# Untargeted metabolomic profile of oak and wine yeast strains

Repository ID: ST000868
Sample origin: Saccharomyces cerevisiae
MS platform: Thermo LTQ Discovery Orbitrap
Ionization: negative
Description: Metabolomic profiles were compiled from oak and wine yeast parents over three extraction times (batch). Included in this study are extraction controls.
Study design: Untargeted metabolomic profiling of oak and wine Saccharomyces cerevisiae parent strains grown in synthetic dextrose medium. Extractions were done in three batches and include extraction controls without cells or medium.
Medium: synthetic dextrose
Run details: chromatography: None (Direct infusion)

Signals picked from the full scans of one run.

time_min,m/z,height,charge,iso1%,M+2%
0.25,299.006,3.6e4,-,-,-
0.25,163.816,3.5e4,-,-,-
0.25,496.046,2.5e4,-,-,-
0.25,279.019,2.5e4,-,-,-
0.26,326.524,4.9e4,-,-,-
0.26,179.056,6.1e5,-,-,-
0.26,655.726,4.1e5,-,-,-
0.26,359.119,2.6e5,-,-,-
0.26,655.838,2.1e5,-,-,-
0.26,174.089,1.6e5,-,-,-
0.26,325.125,1.3e5,-,-,-
0.26,156.991,1.0e5,-,-,-
0.26,293.179,8.1e4,-,-,-
0.26,656.036,7.4e4,-,-,-
0.26,397.075,6.5e4,-,-,-
0.26,338.989,5.0e4,-,-,-
0.26,354.152,4.1e4,-,-,-
0.26,270.849,3.6e4,-,-,-
0.26,319.925,3.5e4,-,-,-
0.27,656.000,2.2e5,-,-,-
0.27,163.935,1.0e5,-,-,-
0.27,158.970,1.0e5,-,-,-
0.27,194.947,9.8e4,-,-,-
0.27,163.964,7.2e4,-,-,-
0.27,72.893,5.1e4,-,-,-
0.27,785.882,4.7e4,-,-,-
0.28,655.791,2.7e5,-,-,-
0.28,163.943,9.2e4,-,-,-
0.28,163.993,6.0e4,-,-,-
0.28,679.512,5.1e4,-,-,-
0.28,72.875,4.8e4,-,-,-
0.28,72.884,2.8e4,-,-,-
0.28,87.320,2.7e4,-,-,-
0.29,655.399,2.9e5,-,-,-
0.29,655.184,2.3e5,2,119,-
0.29,326.598,1.5e5,-,-,-
0.29,163.819,5.5e4,-,-,-
0.29,360.123,5.3e4,-,-,-
0.29,244.893,5.1e4,-,-,-
0.29,83.014,4.5e4,-,-,-
0.29,72.826,4.2e4,-,-,-
0.29,115.077,3.5e4,-,-,-
0.30,655.762,4.0e5,-,-,-
0.30,655.666,3.4e5,-,-,-
0.30,128.036,3.3e5,-,-,-
0.30,367.105,3.2e5,-,-,-
0.30,655.651,3.0e5,3,76,-
0.30,655.469,2.3e5,1,13,-
0.30,72.852,8.7e4,-,-,-
0.30,217.012,8.3e4,-,-,-
0.30,352.935,7.6e4,-,-,-
0.30,314.988,7.0e4,-,-,-
0.30,163.987,5.9e4,-,-,-
0.30,72.877,5.2e4,-,-,-
0.30,73.030,5.0e4,-,-,-
0.30,163.960,4.8e4,-,-,-
0.30,334.925,3.4e4,-,-,-
0.30,169.027,2.8e4,-,-,-
0.30,261.002,2.7e4,-,-,-
0.30,163.984,8.1e4,-,-,-
0.30,72.863,6.8e4,-,-,-
0.30,72.880,6.1e4,-,-,-
0.30,72.867,4.6e4,-,-,-
0.30,164.026,3.5e4,-,-,-
0.30,570.976,3.1e4,-,-,-
0.30,190.883,2.6e4,-,-,-
0.31,655.950,4.4e5,-,-,-
0.31,366.109,8.4e4,-,-,-
0.31,206.947,4.4e4,-,-,-
0.31,254.968,3.9e4,-,-,-
0.31,699.724,3.4e4,-,-,-
0.32,655.427,3.8e5,-,-,-
0.32,232.929,3.8e4,-,-,-
0.32,114.028,3.0e4,-,-,-
0.33,655.336,4.6e5,-,-,-
0.33,163.850,9.5e4,-,-,-
0.33,163.787,4.8e4,-,-,-
0.33,368.108,3.9e4,-,-,-
0.34,163.772,8.6e4,-,-,-
0.34,272.828,6.4e4,-,-,-
0.34,72.798,5.3e4,-,-,-
0.34,72.777,4.4e4,-,-,-
0.34,307.084,4.0e4,-,-,-
0.35,655.457,3.5e5,-,-,-
0.35,236.861,2.2e5,-,-,-
0.35,198.905,1.4e5,-,-,-
0.35,115.017,1.1e5,-,-,-
0.35,163.876,7.3e4,-,-,-
0.35,163.827,7.1e4,-,-,-
0.35,72.851,6.9e4,-,-,-
0.35,196.963,6.4e4,-,-,-
0.35,160.950,5.4e4,-,-,-
0.35,238.859,4.6e4,-,-,-
0.35,326.561,2.1e5,-,-,-
0.35,163.855,9.6e4,-,-,-
0.35,163.830,9.5e4,-,-,-
0.35,154.916,4.3e4,-,-,-
0.35,419.492,4.0e4,-,-,-
0.35,326.519,3.1e4,-,-,-
0.36,655.842,1.6e5,-,-,-
